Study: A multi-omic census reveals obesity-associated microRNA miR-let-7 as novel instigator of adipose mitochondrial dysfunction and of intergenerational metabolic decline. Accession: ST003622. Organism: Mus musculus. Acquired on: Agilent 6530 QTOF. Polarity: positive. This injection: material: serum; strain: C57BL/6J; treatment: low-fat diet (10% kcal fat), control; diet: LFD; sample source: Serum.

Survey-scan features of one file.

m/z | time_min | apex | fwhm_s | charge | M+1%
380.257 | 6.39 | 6.9e3 | 3 | 1 | 26
423.235 | 6.39 | 5.0e3 | 4 | 1 | 28
121.051 | 6.40 | 5.7e4 | 104 | - | -
402.358 | 6.40 | 6.4e3 | 2 | - | -
261.148 | 6.40 | 4.8e3 | 2 | - | -
149.023 | 6.42 | 1.2e4 | 2 | 1 | 7
177.054 | 6.42 | 3.2e4 | 2 | 1 | 13
223.097 | 6.42 | 2.4e4 | 2 | - | -
284.332 | 6.45 | 6.9e3 | 2 | - | -
409.177 | 6.46 | 9.3e3 | 2 | 1 | 22
387.194 | 6.46 | 5.6e3 | 2 | - | -
235.133 | 6.47 | 5.4e3 | 3 | 1 | 19
495.128 | 6.51 | 5.6e3 | 2 | 1 | 32
326.379 | 6.52 | 1.8e5 | 2 | 1 | 23
485.190 | 6.55 | 8.0e3 | 4 | 1 | 26
480.234 | 6.55 | 4.8e3 | 5 | 1 | 36
501.164 | 6.56 | 5.2e3 | 4 | 1 | 26
430.390 | 6.59 | 1.4e4 | 2 | 1 | 27
480.235 | 6.69 | 7.3e3 | 4 | 1 | 31
485.190 | 6.69 | 1.1e4 | 4 | 1 | 32
501.164 | 6.69 | 6.2e3 | 4 | 1 | 27
337.235 | 6.71 | 1.0e4 | 4 | 1 | 22
332.281 | 6.71 | 5.2e3 | 4 | 1 | 20
302.233 | 6.75 | 4.7e3 | 5 | 1 | 18
307.188 | 6.77 | 1.2e4 | 4 | 1 | 20
104.107 | 6.79 | 1.5e4 | 4 | 1 | 6
520.340 | 6.79 | 1.4e4 | 3 | 1 | 31
542.322 | 6.79 | 4.3e3 | 3 | 1 | 33
200.202 | 6.90 | 4.3e3 | 3 | 1 | 16
267.173 | 7.00 | 2.0e5 | 2 | 1 | 14
289.155 | 7.00 | 5.2e4 | 2 | 1 | 14
98.984 | 7.00 | 4.3e4 | 2 | - | -
533.337 | 7.00 | 2.0e4 | 2 | 1 | 25
155.047 | 7.00 | 1.8e4 | 2 | 1 | 4
312.230 | 7.00 | 5.6e3 | 2 | - | -
211.110 | 7.00 | 4.1e4 | 2 | 1 | 9
368.426 | 7.00 | 1.3e4 | 3 | 1 | 27
243.136 | 7.03 | 4.4e3 | 3 | 1 | 20
122.053 | 7.04 | 4.6e3 | 6 | - | -
64.016 | 7.07 | 2.1e4 | 93 | - | -
101.075 | 7.11 | 4.8e3 | 92 | 1 | 11
496.340 | 7.15 | 1.2e4 | 6 | 1 | 31
104.107 | 7.16 | 1.7e4 | 9 | 1 | 8
518.321 | 7.17 | 6.0e3 | 6 | - | -
335.220 | 7.17 | 5.7e3 | 4 | 1 | 31
383.204 | 7.26 | 6.2e4 | 2 | 1 | 19
361.223 | 7.26 | 2.2e4 | 2 | 1 | 20
399.180 | 7.26 | 1.1e4 | 3 | 1 | 20
378.249 | 7.26 | 8.1e3 | 2 | 1 | 25
144.982 | 7.29 | 6.4e4 | 4 | 1 | 6
103.956 | 7.29 | 1.7e4 | 5 | 1 | 3
279.160 | 7.31 | 1.2e4 | 2 | 1 | 19
205.087 | 7.31 | 4.3e3 | 2 | 1 | 12
233.193 | 7.33 | 5.9e3 | 3 | 1 | 20
442.302 | 7.38 | 8.3e3 | 40 | - | -
441.298 | 7.46 | 2.6e4 | 46 | - | -
810.558 | 7.48 | 9.8e3 | 3 | 1 | 44
766.531 | 7.50 | 1.3e4 | 3 | 1 | 47
722.505 | 7.52 | 1.2e4 | 4 | 1 | 43
678.478 | 7.54 | 1.1e4 | 4 | 1 | 40
425.218 | 7.55 | 1.3e4 | 2 | 1 | 22
634.454 | 7.55 | 7.6e3 | 3 | 1 | 38
403.230 | 7.55 | 7.7e3 | 1 | 1 | 25
590.425 | 7.57 | 5.3e3 | 4 | 1 | 43
441.298 | 7.64 | 2.6e4 | 6 | - | -
275.165 | 7.64 | 5.0e3 | 29 | - | -
457.273 | 7.64 | 4.5e3 | 47 | - | -
433.331 | 7.66 | 5.3e3 | 58 | - | -
441.295 | 7.71 | 2.9e4 | 16 | - | -
899.433 | 7.74 | 7.1e3 | 6 | 1 | 54
894.481 | 7.74 | 4.8e3 | 6 | 1 | 58
442.301 | 7.76 | 9.0e3 | 6 | - | -
442.298 | 7.77 | 8.3e3 | 12 | - | -
326.379 | 7.78 | 1.2e4 | 6 | - | -
102.128 | 7.82 | 1.0e4 | 73 | 1 | 10
433.326 | 7.84 | 5.5e3 | 8 | - | -
398.228 | 7.89 | 7.1e3 | 2 | 1 | 40
275.162 | 7.89 | 4.8e3 | 5 | - | -
457.275 | 7.97 | 5.1e3 | 7 | 1 | 32
326.377 | 7.98 | 1.4e4 | 14 | 1 | 24
512.416 | 7.98 | 5.0e3 | 3 | 1 | 35
457.272 | 7.98 | 4.6e3 | 6 | 1 | 35
468.391 | 7.99 | 8.2e3 | 3 | 1 | 30
341.267 | 8.00 | 7.8e3 | 3 | 1 | 25
336.311 | 8.00 | 2.0e4 | 3 | 1 | 20
380.338 | 8.00 | 1.9e4 | 2 | 1 | 22
424.364 | 8.00 | 1.4e4 | 3 | 1 | 30
319.284 | 8.00 | 9.9e3 | 2 | 1 | 18
385.293 | 8.00 | 7.0e3 | 2 | 1 | 25
363.310 | 8.00 | 5.4e3 | 2 | 1 | 27
293.175 | 8.01 | 5.4e3 | 13 | 1 | 26
71.086 | 8.01 | 5.5e3 | 14 | 1 | 7
100.076 | 8.02 | 3.4e4 | 102 | - | -
149.023 | 8.02 | 1.3e4 | 10 | - | -
127.147 | 8.02 | 8.9e3 | 29 | 1 | 14
433.331 | 8.02 | 8.8e3 | 10 | 1 | 30
275.165 | 8.02 | 8.0e3 | 11 | - | -
419.315 | 8.02 | 4.2e5 | 29 | 1 | 28
226.949 | 8.17 | 1.1e4 | 5 | 1 | 7
90.976 | 8.18 | 1.1e4 | 6 | - | -
243.939 | 8.20 | 4.6e3 | 2 | - | -
441.294 | 8.21 | 5.3e4 | 12 | 1 | 29
859.595 | 8.21 | 1.1e4 | 6 | 1 | 52
192.943 | 8.21 | 4.7e3 | 2 | - | -
107.966 | 8.22 | 3.0e4 | 2 | - | -
64.016 | 8.23 | 7.7e4 | 8 | 1 | 3
158.963 | 8.23 | 1.4e4 | 6 | - | -
80.948 | 8.23 | 9.3e3 | 2 | - | -
217.103 | 8.23 | 6.0e3 | 3 | - | -
311.123 | 8.24 | 9.6e3 | 2 | 1 | 18
216.921 | 8.24 | 6.4e3 | 1 | - | -
379.111 | 8.25 | 4.3e3 | 1 | - | -
90.977 | 8.27 | 2.9e4 | 4 | - | -
634.874 | 8.27 | 9.1e3 | 4 | 1 | 12
1042.789 | 8.27 | 4.3e3 | 2 | - | -
838.837 | 8.27 | 6.3e3 | 4 | 1 | 15
362.927 | 8.28 | 1.1e4 | 4 | 1 | 7
770.852 | 8.28 | 6.8e3 | 3 | 1 | 15
906.826 | 8.28 | 5.7e3 | 3 | 1 | 18
425.135 | 8.30 | 6.2e3 | 3 | 1 | 23
493.122 | 8.30 | 4.7e3 | 3 | 1 | 24
357.148 | 8.30 | 1.1e4 | 4 | 1 | 23
922.010 | 8.32 | 2.5e4 | 4 | 1 | 21
371.164 | 8.34 | 6.8e3 | 2 | 1 | 22
130.159 | 8.34 | 4.5e3 | 3 | - | -
406.204 | 8.35 | 5.7e3 | 2 | 1 | 38
228.269 | 8.36 | 1.3e4 | 2 | 1 | 14
340.358 | 8.36 | 5.9e3 | 2 | - | -
342.371 | 8.36 | 4.4e3 | 2 | 1 | 23
256.300 | 8.37 | 1.3e4 | 2 | 1 | 21
326.379 | 8.37 | 3.9e4 | 2 | 1 | 25
284.332 | 8.37 | 6.8e3 | 2 | 1 | 29
421.322 | 8.44 | 1.3e4 | 16 | - | -
419.316 | 8.46 | 2.5e5 | 38 | 1 | 27
127.148 | 8.46 | 6.0e3 | 55 | - | -
149.023 | 8.46 | 1.0e4 | 59 | - | -
275.165 | 8.50 | 6.0e3 | 37 | - | -
457.277 | 8.51 | 5.8e3 | 42 | - | -
433.331 | 8.60 | 1.1e4 | 14 | - | -
433.326 | 8.62 | 9.7e3 | 2 | - | -
105.954 | 8.72 | 5.1e3 | 72 | - | -
421.322 | 8.75 | 1.1e4 | 51 | - | -
103.956 | 8.87 | 1.2e4 | 72 | - | -
101.075 | 8.92 | 4.7e3 | 77 | - | -
433.331 | 8.94 | 1.3e4 | 22 | - | -
441.297 | 8.97 | 2.6e4 | 46 | 1 | 30
442.298 | 8.97 | 7.4e3 | 11 | - | -
226.949 | 8.97 | 4.7e3 | 11 | - | -
421.324 | 8.99 | 9.1e3 | 3 | 1 | 16
434.329 | 9.00 | 4.3e3 | 5 | - | -
420.319 | 9.05 | 5.2e4 | 28 | - | -
433.331 | 9.05 | 1.3e4 | 26 | - | -
146.980 | 9.05 | 1.8e4 | 74 | - | -
419.316 | 9.07 | 1.8e5 | 28 | - | -
421.323 | 9.07 | 8.8e3 | 4 | - | -
144.982 | 9.12 | 4.1e4 | 73 | - | -
102.128 | 9.13 | 1.0e4 | 64 | - | -
457.268 | 9.23 | 4.7e3 | 3 | - | -
441.298 | 9.28 | 2.3e4 | 34 | - | -
421.318 | 9.29 | 7.8e3 | 6 | - | -
442.302 | 9.30 | 6.6e3 | 31 | - | -
226.952 | 9.30 | 5.3e3 | 19 | - | -
226.950 | 9.33 | 5.1e3 | 10 | - | -
457.272 | 9.38 | 6.9e3 | 15 | - | -
184.986 | 9.52 | 8.4e4 | 6 | 1 | 7
143.959 | 9.52 | 3.0e4 | 6 | - | -
140.995 | 9.52 | 1.2e4 | 7 | - | -
145.956 | 9.52 | 1.2e4 | 7 | - | -
188.979 | 9.52 | 4.7e3 | 6 | - | -
99.969 | 9.52 | 1.9e4 | 5 | - | -
98.962 | 9.52 | 7.9e3 | 7 | - | -
101.965 | 9.52 | 7.5e3 | 6 | - | -
142.991 | 9.52 | 4.4e3 | 5 | - | -
90.508 | 9.53 | 3.3e4 | 9 | - | -
91.505 | 9.53 | 1.3e4 | 8 | - | -
100.076 | 9.55 | 3.2e4 | 76 | - | -
291.890 | 9.55 | 4.6e3 | 5 | 1 | 9
457.273 | 9.56 | 7.7e3 | 14 | 1 | 33
859.604 | 9.57 | 5.8e3 | 6 | 1 | 56
81.521 | 9.60 | 6.8e3 | 6 | - | -
61.008 | 9.60 | 4.8e3 | 7 | - | -
125.986 | 9.61 | 2.2e4 | 6 | - | -
167.013 | 9.61 | 9.3e3 | 6 | 1 | 8
84.960 | 9.61 | 5.4e3 | 6 | - | -
271.916 | 9.62 | 4.6e3 | 6 | - | -
182.985 | 9.71 | 3.4e4 | 19 | - | -
141.959 | 9.72 | 5.6e4 | 19 | 1 | 7
287.890 | 9.72 | 1.3e4 | 7 | 1 | 12
97.969 | 9.73 | 1.1e4 | 17 | - | -
172.957 | 9.77 | 1.9e4 | 2 | 1 | 9
131.930 | 9.77 | 1.1e4 | 2 | 1 | 6
199.979 | 9.80 | 4.7e3 | 5 | - | -
